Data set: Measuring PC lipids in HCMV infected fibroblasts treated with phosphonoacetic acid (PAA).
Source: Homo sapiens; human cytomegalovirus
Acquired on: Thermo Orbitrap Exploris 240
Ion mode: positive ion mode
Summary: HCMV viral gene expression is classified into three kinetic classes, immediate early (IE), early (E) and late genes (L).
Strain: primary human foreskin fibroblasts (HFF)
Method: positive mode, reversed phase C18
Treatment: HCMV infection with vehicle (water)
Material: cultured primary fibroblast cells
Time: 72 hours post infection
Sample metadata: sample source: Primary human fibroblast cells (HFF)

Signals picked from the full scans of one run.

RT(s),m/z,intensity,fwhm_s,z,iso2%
856,640.663,7.2e4,7,-,-
856,1085.020,6.1e4,4,-,-
857,832.790,1.9e5,7,1,-
857,1042.974,1.3e5,7,1,-
857,799.731,1.2e5,8,-,-
857,782.774,1.1e5,8,-,-
857,824.822,1.0e5,4,-,-
857,596.609,9.2e4,11,-,-
858,794.775,2.9e5,6,1,-
858,878.869,1.5e5,6,1,-
858,238.167,6.5e4,7,-,-
859,312.326,9.0e4,17,-,-
859,1004.958,8.0e4,5,-,-
859,547.418,6.2e4,6,-,-
860,279.093,2.2e5,5,-,-
860,221.117,8.0e4,31,-,-
860,306.290,7.1e4,5,-,-
861,948.932,8.6e4,5,-,-
861,520.436,7.5e4,29,-,-
863,858.806,2.7e5,6,-,-
863,859.809,2.5e5,4,-,-
863,445.120,7.1e4,11,-,-
864,900.853,1.3e5,4,-,-
864,422.327,9.2e4,55,-,-
865,778.554,7.9e4,17,-,-
865,531.462,7.5e4,6,-,-
865,760.821,7.3e4,7,-,-
866,384.347,8.0e4,11,-,-
866,213.204,7.0e4,15,-,-
866,685.435,6.1e4,12,-,-
867,1365.146,2.0e5,4,1,-
867,738.550,1.1e5,70,-,-
867,596.609,9.5e4,10,-,-
867,614.483,8.7e4,21,-,-
867,485.468,7.0e4,7,-,-
867,499.436,6.8e4,22,-,-
868,1281.052,4.5e5,6,1,64
868,1323.099,1.3e5,5,1,-
868,680.703,1.1e5,10,-,-
868,687.202,1.0e5,26,-,-
868,251.164,9.6e4,15,-,-
868,907.260,8.1e4,52,-,-
868,208.206,7.6e4,13,-,-
868,443.219,7.5e4,13,-,-
868,468.389,7.4e4,21,-,-
868,1353.137,7.3e4,6,-,-
868,210.185,6.7e4,20,-,-
869,787.730,7.7e5,6,1,15
869,838.837,7.1e5,6,1,16
869,884.821,2.9e5,5,1,-
869,1547.515,2.8e5,4,1,-
869,992.957,2.2e5,6,1,-
869,1351.130,2.1e5,4,-,-
869,1178.008,1.6e5,5,1,-
869,1078.057,1.2e5,4,-,-
869,804.604,8.0e4,8,-,-
869,1574.534,2.9e5,4,1,-
869,1573.531,1.7e5,4,-,-
869,803.704,1.4e5,7,-,-
869,545.439,8.9e4,11,-,-
870,892.884,8.6e5,6,1,33
870,864.853,6.4e5,5,1,-
870,813.745,5.3e5,6,1,17
870,878.868,4.9e5,5,1,37
870,1018.973,3.1e5,7,1,26
870,1104.071,1.7e5,5,-,-
870,1061.020,1.6e5,5,1,-
870,1103.067,1.5e5,5,-,-
870,829.720,1.3e5,4,-,-
870,836.807,1.3e5,7,-,-
870,592.457,1.0e5,29,-,-
870,872.650,9.5e4,13,-,-
870,207.186,9.3e4,9,-,-
870,205.086,8.2e4,10,-,-
870,908.259,7.8e4,28,-,-
870,760.584,6.3e4,12,-,-
871,778.590,1.2e5,16,-,-
871,496.420,1.0e5,40,-,-
871,394.347,6.6e4,30,-,-
872,1044.989,2.2e5,8,1,-
872,702.863,1.0e5,71,-,-
872,533.439,1.0e5,27,-,-
872,699.256,9.2e4,13,-,-
872,440.466,6.4e4,12,-,-
873,1130.086,6.8e4,4,-,-
874,217.107,8.5e4,29,-,-
875,835.805,2.9e5,10,-,-
875,834.807,2.8e5,7,-,-
875,876.853,1.1e5,7,-,-
876,779.593,6.4e4,19,-,-
877,1071.006,1.2e5,4,-,-
877,221.117,8.3e4,66,-,-
877,211.194,8.0e4,34,-,-
877,530.420,7.9e4,33,-,-
877,238.167,6.8e4,19,-,-
878,610.625,9.7e4,14,-,-
879,489.313,9.2e4,14,-,-
879,533.403,9.1e4,7,-,-
879,700.253,8.5e4,16,-,-
879,712.486,7.0e4,18,-,-
879,596.609,6.7e4,5,-,-
880,860.822,2.3e5,7,1,-
880,902.869,1.1e5,4,-,-
880,724.534,8.4e4,22,-,-
881,626.282,8.9e4,10,-,-
881,691.405,7.7e4,7,-,-
882,822.805,1.4e5,5,1,-
882,300.072,7.5e4,33,-,-
883,1263.188,1.3e5,6,1,-
883,815.585,7.0e4,30,-,-
884,312.326,1.0e5,37,-,-
886,886.837,1.3e5,4,1,-
886,872.651,1.2e5,43,-,-
886,240.232,9.1e4,62,-,-
886,707.491,7.2e4,34,-,-
888,564.426,9.6e4,16,-,-
889,533.439,9.7e4,57,-,-
889,719.436,8.7e4,45,-,-
889,210.185,7.6e4,15,-,-
889,705.421,6.4e4,15,-,-
890,258.270,6.2e4,13,-,-
891,282.222,1.4e5,16,-,-
891,762.220,7.2e4,12,-,-
891,545.439,7.1e4,13,-,-
892,852.853,1.8e5,4,-,-
892,894.897,1.4e5,6,1,-
892,467.382,9.3e4,57,-,-
892,371.101,8.8e4,6,-,-
892,811.810,7.7e4,4,-,-
893,866.868,1.2e5,4,-,-
893,1073.021,1.1e5,6,-,-
893,355.070,8.9e4,13,-,-
893,584.473,6.9e4,31,-,-
893,244.227,6.2e4,12,-,-
894,878.869,4.6e5,6,1,35
894,920.915,4.2e5,6,1,-
894,841.777,2.7e5,8,1,-
894,892.885,2.2e5,6,1,-
894,906.900,1.9e5,5,1,-
894,558.452,1.0e5,13,-,-
894,610.624,7.2e4,9,-,-
895,680.703,9.0e4,34,-,-
895,592.458,6.5e4,8,-,-
895,236.173,7.4e4,17,-,-
896,544.138,7.0e4,40,-,-
897,862.837,2.3e5,5,1,19
897,904.884,1.0e5,4,-,-
897,582.862,8.9e4,62,-,-
897,520.436,7.9e4,28,-,-
897,210.185,6.1e4,6,-,-
898,445.120,7.0e4,29,-,-
899,699.256,1.1e5,40,-,-
899,947.935,7.5e4,6,-,-
899,760.585,6.2e4,13,-,-
900,574.447,7.7e4,23,-,-
900,227.206,7.3e4,4,-,-
901,593.598,1.3e5,12,-,-
901,612.182,6.9e4,16,-,-
901,482.021,6.5e4,33,-,-
902,835.239,1.2e5,7,-,-
902,298.211,7.2e4,8,-,-
903,237.196,7.7e4,26,-,-
903,304.229,7.0e4,37,-,-
903,507.423,6.7e4,9,-,-
906,209.165,8.3e4,23,-,-
906,438.378,7.5e4,13,-,-
907,906.259,1.0e5,76,-,-
907,536.165,6.5e4,20,-,-
907,651.866,6.5e4,14,-,-
908,1331.249,3.0e5,6,1,70
908,443.219,1.1e5,18,-,-
908,726.502,1.1e5,32,-,-
908,431.238,1.0e5,46,-,-
908,1374.298,9.3e4,4,-,-
909,719.437,6.6e4,8,-,-
910,700.253,7.4e4,6,-,-
910,249.185,7.1e4,8,-,-
910,547.418,6.7e4,26,-,-
911,591.437,9.3e4,41,-,-
911,733.452,8.0e4,10,-,-
911,207.186,7.9e4,22,-,-
912,491.393,6.3e4,13,-,-
913,517.446,1.2e5,68,-,-
914,805.550,1.7e5,81,-,-
914,626.282,9.2e4,59,-,-
914,497.382,7.9e4,35,-,-
914,556.255,7.4e4,6,-,-
914,589.190,7.3e4,14,-,-
915,864.853,5.2e5,5,1,-
915,369.352,3.7e5,5,1,-
915,906.900,2.6e5,6,1,-
915,920.916,1.3e5,5,-,-
915,869.808,1.2e5,5,-,-
915,240.232,9.5e4,16,-,-
915,489.313,8.8e4,45,-,-
915,496.420,7.5e4,13,-,-
915,545.439,6.8e4,6,-,-
916,949.950,1.6e5,5,-,-
916,804.604,8.0e4,28,-,-
916,592.457,7.3e4,13,-,-
